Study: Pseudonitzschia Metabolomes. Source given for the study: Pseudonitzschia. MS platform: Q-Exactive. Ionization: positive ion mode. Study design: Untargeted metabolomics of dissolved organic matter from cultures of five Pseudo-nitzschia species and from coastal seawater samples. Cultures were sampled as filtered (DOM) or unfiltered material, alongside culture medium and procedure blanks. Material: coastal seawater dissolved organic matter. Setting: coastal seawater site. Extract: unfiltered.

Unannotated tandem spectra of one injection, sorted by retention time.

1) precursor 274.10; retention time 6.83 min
main peaks [>20%]: 166.9954; 173.0060; 182.9903; 251.0892. other peaks [<20%]: 154.9950; 168.9747; 174.9852; 190.0116; 206.0062; 269.0995.

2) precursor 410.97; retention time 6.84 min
main peaks [>20%]: 181.0264; 188.9096; 332.9518. other peaks [<20%]: 78.9407; 79.0215; 108.9607; 113.0598; 117.9639; 127.0392; 152.9329; 163.0159; 194.9435; 202.9252; 410.9662.

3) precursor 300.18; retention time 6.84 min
main peaks [>20%]: 181.0862; 223.1333; 265.1436; 283.1540. other peaks [<20%]: 107.0870; 113.0598; 123.0806; 125.0962; 153.0914; 181.1225; 205.1224; 207.1019; 225.1126; 247.1331.

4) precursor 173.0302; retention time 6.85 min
main peaks [>20%]: 122.0193; 132.0036; 150.0143. other peaks [<20%]: 97.0077; 99.0033; 173.0302.

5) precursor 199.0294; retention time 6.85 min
main peaks [>20%]: 106.9920; 125.0026; 158.0031; 176.0136. other peaks [<20%]: 78.9972; 97.0077; 130.0079; 148.0186.

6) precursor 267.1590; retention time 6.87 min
main peaks [>20%]: 151.0756; 189.1276; 193.0862; 211.0968; 249.1488; 267.1585. other peaks [<20%]: 81.0701; 119.0857; 123.0806; 165.0914; 171.1170; 181.0863; 207.1378; 231.1381.

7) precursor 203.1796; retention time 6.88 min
main peaks [>20%]: 95.0857; 107.0857; 109.1014; 147.1171; 203.1799. other peaks [<20%]: 81.0702; 93.0700; 105.0701; 119.0858; 121.1014; 123.1170; 133.1014; 161.1328; 175.1484.

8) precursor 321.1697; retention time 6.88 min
main peaks [>20%]: 195.1172; 213.1275; 253.1589; 257.1534; 271.1688; 285.1487; 303.1592; 321.1690. other peaks [<20%]: 123.0806; 173.0965; 201.1276; 243.1379; 261.1486; 275.1644.

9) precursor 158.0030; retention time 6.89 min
main peaks [>20%]: 97.0076; 106.9919; 125.0025. other peaks [<20%]: 78.9972; 130.0078; 148.0185.

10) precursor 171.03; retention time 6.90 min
main peaks [>20%]: 97.0077; 120.0237; 130.0081; 148.0186. other peaks [<20%]: 78.9973; 102.0131.

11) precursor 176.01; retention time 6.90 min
main peaks [>20%]: 97.0078; 106.9921; 125.0027; 158.0032. other peaks [<20%]: 78.9973; 130.0080; 138.0344; 148.0187; 166.0293; 176.0137.

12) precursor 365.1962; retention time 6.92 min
main peaks [>20%]: 95.0491; 107.0857; 121.1013; 133.1013; 145.1011; 157.1017; 269.1539; 273.1125; 287.1645; 301.1797; 311.1643; 329.1752; 347.1864; 365.1956.

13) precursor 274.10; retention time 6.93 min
main peaks [>20%]: 166.9954; 173.0060; 182.9903; 251.0892. other peaks [<20%]: 154.9954; 168.9747; 174.9853; 190.0112; 206.0064; 274.1039.

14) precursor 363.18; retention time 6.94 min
main peaks [>20%]: 299.1639; 317.1754; 327.1601; 345.1708; 363.1795. other peaks [<20%]: 81.0700; 95.0492; 107.0857; 109.0648; 119.0857; 133.1012; 149.0963; 171.1175; 281.1548.

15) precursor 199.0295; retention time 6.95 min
main peaks [>20%]: 106.9920; 125.0026; 158.0031; 176.0136. other peaks [<20%]: 78.9972; 97.0077; 130.0079; 148.0187.

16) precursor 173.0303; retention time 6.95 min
main peaks [>20%]: 122.0193; 132.0036; 150.0143. other peaks [<20%]: 97.0077; 99.0033; 145.0354; 173.0303.

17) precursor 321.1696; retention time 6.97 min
main peaks [>20%]: 93.0700; 95.0492; 97.0649; 111.0806; 139.0756; 157.0864; 303.1592; 321.1689. other peaks [<20%]: 95.0857; 109.0650; 121.0650; 145.1014; 149.0964; 165.0915.

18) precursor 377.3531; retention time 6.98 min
main peaks [>20%]: 377.3535. other peaks [<20%]: 81.0701; 84.0810; 95.0857; 107.0856; 109.1014; 121.1012; 139.1118; 140.1436; 157.1703; 203.1800; 292.2634; 306.2790; 360.3265.

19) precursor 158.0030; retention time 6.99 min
main peaks [>20%]: 97.0076; 106.9919; 125.0024. other peaks [<20%]: 78.9972; 130.0078; 148.0184; 158.0029.

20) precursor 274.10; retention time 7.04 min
main peaks [>20%]: 166.9953; 173.0059; 182.9902; 251.0892. other peaks [<20%]: 154.9952; 168.9746; 174.9849; 190.0113; 206.0063.

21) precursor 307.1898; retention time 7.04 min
main peaks [>20%]: 151.0756; 189.1276; 207.1383; 307.1899. other peaks [<20%]: 109.0649; 115.0755; 119.0856; 123.0805; 141.0549; 145.1015; 231.1385; 249.1486; 289.1435; 289.1798.

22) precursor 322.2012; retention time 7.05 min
main peaks [>20%]: 304.1911; 322.2019. other peaks [<20%]: 81.0704; 121.0648; 123.0442; 124.0758; 133.1013; 220.1341; 276.1660; 286.1805; 287.1639; 304.1595; 305.1380; 305.1739.

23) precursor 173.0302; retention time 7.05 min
main peaks [>20%]: 122.0193; 132.0036; 150.0142. other peaks [<20%]: 97.0077; 99.0033; 145.0353; 173.0302.

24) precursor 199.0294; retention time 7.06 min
main peaks [>20%]: 106.9920; 125.0025; 158.0030; 176.0135. other peaks [<20%]: 78.9972; 97.0077; 130.0079; 148.0186.

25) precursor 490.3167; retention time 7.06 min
main peaks [>20%]: 110.0966; 472.3068; 490.3173. other peaks [<20%]: 81.0336; 81.0702; 93.0700; 95.0491; 105.0700; 107.0858; 109.0653; 150.1279; 416.3174; 454.2967; 462.3241.

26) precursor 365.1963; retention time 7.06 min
main peaks [>20%]: 119.0857; 137.0964; 149.0603; 203.1068; 227.1074; 231.1021; 269.1536; 273.1124; 287.1642; 309.1328; 311.1638; 329.1747; 347.1857; 365.1961.

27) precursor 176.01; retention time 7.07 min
main peaks [>20%]: 97.0077; 106.9920; 125.0026; 158.0031. other peaks [<20%]: 78.9972; 130.0080; 138.0342; 148.0186; 166.0293; 176.0136.

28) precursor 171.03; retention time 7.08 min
main peaks [>20%]: 97.0077; 120.0237; 130.0081; 148.0186. other peaks [<20%]: 78.9973; 102.0130.

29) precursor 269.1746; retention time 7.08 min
main peaks [>20%]: 97.0649; 107.0856; 125.0599; 125.0962; 142.0990; 149.0963; 167.1069; 193.1225; 209.1539; 251.1643; 269.1753. other peaks [<20%]: 109.0650; 121.1013; 233.1540.

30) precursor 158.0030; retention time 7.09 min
main peaks [>20%]: 97.0076; 106.9919; 125.0025. other peaks [<20%]: 78.9972; 130.0078; 148.0185.

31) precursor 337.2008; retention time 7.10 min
main peaks [>20%]: 97.0286; 151.0757; 235.1333; 337.2008. other peaks [<20%]: 129.0549; 161.0967; 175.1120; 189.1277; 191.1433; 207.1383; 217.1232; 305.1746; 319.1539; 319.1906.

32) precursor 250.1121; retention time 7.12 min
main peaks [>20%]: 182.0497; 250.1123. other peaks [<20%]: 134.0462; 165.0232; 194.0497.

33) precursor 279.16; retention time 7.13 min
main peaks [>20%]: 119.0857; 135.0805; 182.9903; 187.1120; 191.0707; 194.9902; 195.1017; 201.1274; 205.1228; 219.1383; 261.1488; 279.1584. other peaks [<20%]: 163.0757; 181.0861.

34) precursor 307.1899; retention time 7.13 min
main peaks [>20%]: 151.0756; 189.1276; 207.1383; 307.1894. other peaks [<20%]: 109.0649; 123.0805; 127.0755; 213.1275; 231.1384; 233.1174; 249.1486; 251.1280; 271.1691; 289.1792.

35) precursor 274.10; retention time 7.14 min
main peaks [>20%]: 166.9954; 173.0060; 182.9903; 251.0892. other peaks [<20%]: 154.9951; 168.9747; 174.9851; 206.0064.

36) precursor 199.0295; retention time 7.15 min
main peaks [>20%]: 106.9920; 125.0025; 158.0030; 176.0135. other peaks [<20%]: 78.9972; 97.0077; 130.0079; 148.0186.

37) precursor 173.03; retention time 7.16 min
main peaks [>20%]: 122.0192; 132.0036; 150.0142. other peaks [<20%]: 97.0076; 99.0033; 117.1023; 130.1591; 145.0353; 173.0302.

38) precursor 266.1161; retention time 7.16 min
main peaks [>20%]: 175.0016; 196.9619; 214.9726; 243.1006; 266.1166. other peaks [<20%]: 111.0442; 139.0630; 139.1118; 193.0121; 198.0175; 224.9566; 242.9675; 248.1059; 249.1488.

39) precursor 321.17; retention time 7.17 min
main peaks [>20%]: 303.1585; 321.1683. other peaks [<20%]: 93.0699; 105.0700; 119.0857; 145.1011; 147.0806; 157.1015; 159.1170; 173.0969; 243.1384; 257.1533; 261.1497; 285.1486.

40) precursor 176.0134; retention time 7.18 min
main peaks [>20%]: 97.0077; 106.9920; 125.0026; 158.0031. other peaks [<20%]: 78.9972; 130.0079; 138.0342; 148.0186; 166.0292; 176.0136.

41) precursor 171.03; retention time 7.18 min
main peaks [>20%]: 97.0077; 120.0237; 130.0080; 148.0186. other peaks [<20%]: 78.9973; 102.0130.

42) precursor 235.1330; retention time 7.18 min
main peaks [>20%]: 151.0756; 177.0912; 235.1331. other peaks [<20%]: 119.0855; 123.0805; 133.1013; 147.1169; 175.0755; 175.1119; 188.9732; 189.1275; 193.1229; 206.9838; 217.1227.

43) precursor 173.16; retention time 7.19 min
main peaks [>20%]: 122.0193; 132.0036; 150.0143. other peaks [<20%]: 97.0077; 99.0033; 145.0354.

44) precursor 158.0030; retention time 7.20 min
main peaks [>20%]: 97.0076; 106.9919; 125.0024. other peaks [<20%]: 78.9972; 130.0078; 148.0184.

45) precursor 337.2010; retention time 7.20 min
main peaks [>20%]: 97.0286; 151.0755; 235.1332; 337.2004. other peaks [<20%]: 129.0547; 133.1016; 161.0967; 175.1120; 189.1276; 207.1380; 217.1226; 305.1737; 319.1534; 319.1900.

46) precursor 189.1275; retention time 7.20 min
main peaks [>20%]: 156.0936; 171.1170; 189.1275. other peaks [<20%]: 105.0700; 119.0856; 143.0856; 145.1013; 147.0805; 147.1169; 148.0186; 159.1170; 166.0293; 174.0551; 174.1041.

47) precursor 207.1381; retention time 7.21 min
main peaks [>20%]: 85.0286; 107.0857; 109.0650; 109.1013; 119.0857; 121.1013; 123.0806; 123.1170; 147.1170; 149.0964; 151.0756; 165.1277; 189.1276; 207.1383.

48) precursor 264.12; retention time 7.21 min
main peaks [>20%]: 173.0059; 222.9614; 240.9718; 241.1049; 264.1207. other peaks [<20%]: 154.9953; 158.9902; 178.9714; 180.0741; 194.9666; 196.0219; 223.0944; 235.9926; 246.1121.

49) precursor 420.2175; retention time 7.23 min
main peaks [>20%]: 191.1069; 420.2175. other peaks [<20%]: 80.0497; 93.0574; 105.0699; 135.0806; 136.0758; 173.0963; 348.1600; 363.1833.

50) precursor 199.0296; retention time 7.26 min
main peaks [>20%]: 106.9920; 125.0025; 158.0030; 176.0135. other peaks [<20%]: 78.9972; 97.0077; 130.0079; 148.0186.

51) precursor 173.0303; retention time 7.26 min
main peaks [>20%]: 122.0193; 132.0036; 150.0142. other peaks [<20%]: 97.0077; 99.0033; 145.0354; 173.0302.

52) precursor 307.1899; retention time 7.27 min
main peaks [>20%]: 151.0756; 271.1695; 289.1801; 307.1892. other peaks [<20%]: 107.0855; 109.0649; 111.0806; 119.0856; 137.0962; 145.1013; 159.1171; 189.1279; 207.1383; 289.1439.

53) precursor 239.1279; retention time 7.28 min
main peaks [>20%]: 107.0856; 133.1013; 135.1169; 161.0964; 179.1069. other peaks [<20%]: 93.0700; 97.0648; 105.0700; 119.0856; 121.0649; 123.0805; 137.0963; 151.1117; 239.1280.

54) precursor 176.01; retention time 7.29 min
main peaks [>20%]: 97.0077; 106.9920; 125.0026; 158.0031. other peaks [<20%]: 78.9973; 130.0080; 138.0342; 148.0186; 166.0293; 176.0136.

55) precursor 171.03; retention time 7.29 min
main peaks [>20%]: 97.0077; 120.0237; 130.0081; 148.0186. other peaks [<20%]: 78.9973; 102.0130.

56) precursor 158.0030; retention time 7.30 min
main peaks [>20%]: 97.0076; 106.9919; 125.0024. other peaks [<20%]: 78.9972; 130.0077; 148.0184; 158.0029.

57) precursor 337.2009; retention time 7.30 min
main peaks [>20%]: 97.0285; 151.0756; 235.1332; 337.2008. other peaks [<20%]: 119.0856; 123.0807; 131.0857; 138.1040; 145.1013; 175.1120; 189.1278; 207.1382; 305.1747; 319.1903.

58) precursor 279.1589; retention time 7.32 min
main peaks [>20%]: 119.0858; 163.0761; 173.1331; 177.0914; 179.1071; 187.1117; 191.0705; 195.1014; 201.1281; 219.1384; 233.1537; 247.1327; 261.1488; 279.1584.

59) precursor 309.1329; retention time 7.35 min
main peaks [>20%]: 105.0338; 195.1021; 197.0811; 199.0756; 203.1071; 217.0866; 229.0287; 231.1021; 249.1488; 259.0969; 263.1275; 291.1226; 291.1586; 309.1323.

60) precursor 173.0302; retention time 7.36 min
main peaks [>20%]: 122.0193; 132.0036; 150.0143. other peaks [<20%]: 97.0077; 99.0033; 145.0354; 173.0302.

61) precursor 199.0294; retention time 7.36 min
main peaks [>20%]: 106.9920; 125.0026; 158.0030; 176.0135. other peaks [<20%]: 78.9972; 97.0077; 130.0079; 148.0186.

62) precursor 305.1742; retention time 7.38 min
main peaks [>20%]: 109.0650; 137.0599; 173.0965; 245.1538; 287.1643; 305.1745. other peaks [<20%]: 151.0758; 201.1278; 227.1435; 229.1228; 231.1021; 247.1328; 259.1697; 263.1643.

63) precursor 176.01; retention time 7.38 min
main peaks [>20%]: 97.0077; 106.9921; 125.0027; 158.0031. other peaks [<20%]: 78.9973; 130.0080; 138.0343; 148.0186; 166.0293; 176.0136.

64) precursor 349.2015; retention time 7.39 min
main peaks [>20%]: 95.0492; 107.0859; 109.0649; 123.0805; 151.0756; 187.1117; 189.1273; 207.1378; 215.1073; 275.1277; 313.1796; 331.1541; 331.1910; 349.2017.

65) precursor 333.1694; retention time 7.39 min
main peaks [>20%]: 315.1586; 333.1682. other peaks [<20%]: 93.0700; 119.0859; 121.1010; 135.0803; 145.1013; 149.0965; 159.1171; 171.1177; 227.1441; 269.1534; 287.1643; 315.1960.

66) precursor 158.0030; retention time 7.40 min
main peaks [>20%]: 97.0076; 106.9919; 125.0024. other peaks [<20%]: 78.9972; 130.0078; 148.0184; 158.0029.

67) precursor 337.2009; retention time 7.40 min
main peaks [>20%]: 97.0286; 151.0757; 235.1333; 337.2007. other peaks [<20%]: 109.0650; 129.0548; 161.0966; 175.1123; 189.1276; 207.1382; 217.1226; 305.1743; 319.1531; 319.1900.

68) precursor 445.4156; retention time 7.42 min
main peaks [>20%]: 84.0810; 208.2063; 292.2634; 445.4157. other peaks [<20%]: 138.1279; 140.1435; 274.2530.

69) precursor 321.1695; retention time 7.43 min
main peaks [>20%]: 93.0700; 95.0492; 95.0857; 97.0649; 111.0805; 139.0755; 157.0863; 321.1689. other peaks [<20%]: 83.0858; 109.0649; 119.0857; 121.0649; 165.0913; 303.1587.

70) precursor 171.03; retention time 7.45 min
main peaks [>20%]: 97.0077; 120.0237; 130.0081; 148.0186. other peaks [<20%]: 78.9973; 102.0130.

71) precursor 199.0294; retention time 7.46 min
main peaks [>20%]: 106.9920; 125.0026; 158.0030; 176.0135. other peaks [<20%]: 78.9972; 97.0077; 130.0079; 148.0186.

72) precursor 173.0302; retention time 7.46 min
main peaks [>20%]: 122.0193; 132.0036; 150.0143. other peaks [<20%]: 97.0077; 99.0033; 145.0354; 173.0302.

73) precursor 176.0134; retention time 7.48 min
main peaks [>20%]: 97.0077; 106.9921; 125.0026; 158.0031. other peaks [<20%]: 78.9973; 130.0080; 138.0342; 148.0186; 166.0293; 176.0136.

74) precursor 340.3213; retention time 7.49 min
main peaks [>20%]: 81.0701; 95.0856; 109.1013; 186.1855; 322.3105; 340.3217. other peaks [<20%]: 93.0700; 107.0859; 121.1014; 135.1169; 233.1174; 257.0963; 299.1031; 305.1745.

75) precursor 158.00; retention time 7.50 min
main peaks [>20%]: 97.0076; 106.9919; 125.0024. other peaks [<20%]: 78.9972; 130.0078; 148.0184; 158.0029.

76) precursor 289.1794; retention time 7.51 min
main peaks [>20%]: 149.0964; 213.1277; 231.1383; 271.1697; 289.1801. other peaks [<20%]: 83.0493; 119.0856; 121.1014; 133.1012; 135.0804; 145.1015; 187.1120; 229.1594; 240.1310.

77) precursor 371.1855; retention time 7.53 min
main peaks [>20%]: 95.0492; 105.0700; 107.0857; 109.0650; 131.0856; 371.1858. other peaks [<20%]: 93.0700; 109.1012; 145.1009; 149.0596; 149.0966; 187.0748; 223.1131; 353.1758.

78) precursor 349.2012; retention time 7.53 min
main peaks [>20%]: 81.0700; 123.0808; 151.0756; 189.1275; 215.1069; 275.1285; 285.1489; 313.1798; 331.1534; 331.1909; 349.2012. other peaks [<20%]: 107.0857; 119.0860; 133.1012.

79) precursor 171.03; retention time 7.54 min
main peaks [>20%]: 97.0078; 120.0237; 130.0081; 148.0187. other peaks [<20%]: 78.9973; 81.0702; 93.0700; 97.1014; 102.0130; 121.1012; 139.1119.

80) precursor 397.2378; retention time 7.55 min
main peaks [>20%]: 397.2384. other peaks [<20%]: 119.0856; 131.0857; 145.1014; 151.0756; 159.0808; 165.0913; 171.1170; 177.0914; 199.1120; 207.1384; 217.1228; 323.1644; 379.2286.

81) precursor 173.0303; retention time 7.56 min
main peaks [>20%]: 122.0193; 132.0036; 150.0142. other peaks [<20%]: 97.0077; 99.0033; 145.0353; 173.0302.

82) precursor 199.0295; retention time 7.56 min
main peaks [>20%]: 106.9920; 125.0025; 158.0030; 176.0135. other peaks [<20%]: 78.9972; 97.0077; 130.0078; 148.0185.

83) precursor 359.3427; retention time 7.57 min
main peaks [>20%]: 133.1014; 140.1435; 274.2529; 359.3428. other peaks [<20%]: 84.0810; 95.0856; 107.0856; 109.1014; 119.0856; 121.1013; 138.1278; 147.1170; 157.1705; 220.2063.

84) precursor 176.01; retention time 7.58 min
main peaks [>20%]: 97.0077; 106.9920; 125.0026; 158.0031. other peaks [<20%]: 78.9973; 130.0080; 138.0343; 148.0186; 166.0293; 176.0136.

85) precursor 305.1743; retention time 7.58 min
main peaks [>20%]: 95.0856; 123.0805; 259.1695; 287.1636; 305.1741. other peaks [<20%]: 81.0702; 93.0700; 107.0856; 109.0652; 119.0858; 121.1012; 159.1171; 203.1072; 269.1537.

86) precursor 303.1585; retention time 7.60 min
main peaks [>20%]: 187.0756; 243.1379; 247.0966; 267.1379; 285.1484; 303.1579. other peaks [<20%]: 81.0702; 149.0601; 151.0392; 159.0807; 177.0909; 205.0859; 217.0864; 225.1278.

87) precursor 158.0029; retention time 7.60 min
main peaks [>20%]: 97.0076; 106.9919; 125.0024. other peaks [<20%]: 78.9971; 130.0077; 148.0184.

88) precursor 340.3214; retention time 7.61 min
main peaks [>20%]: 81.0701; 95.0857; 109.1013; 186.1854; 322.3105; 340.3217. other peaks [<20%]: 83.0858; 85.0650; 93.0700; 107.0857; 121.1012; 135.1169; 149.1329; 163.1485.

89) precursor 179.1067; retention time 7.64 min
main peaks [>20%]: 93.0701; 105.0700; 107.0856; 119.0857; 133.1013; 161.0964; 179.1069. other peaks [<20%]: 91.0544; 109.0650; 121.0649; 133.0651; 137.0602; 137.0966; 151.1119.

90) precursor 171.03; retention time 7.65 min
main peaks [>20%]: 97.0077; 120.0237; 130.0081; 148.0186. other peaks [<20%]: 78.9973; 102.0130.

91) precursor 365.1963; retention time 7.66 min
main peaks [>20%]: 95.0493; 95.0857; 107.0854; 131.0857; 133.1014; 135.0806; 145.1016; 259.1696; 277.1789; 283.1690; 301.1802; 329.1751; 347.1858; 365.1946.
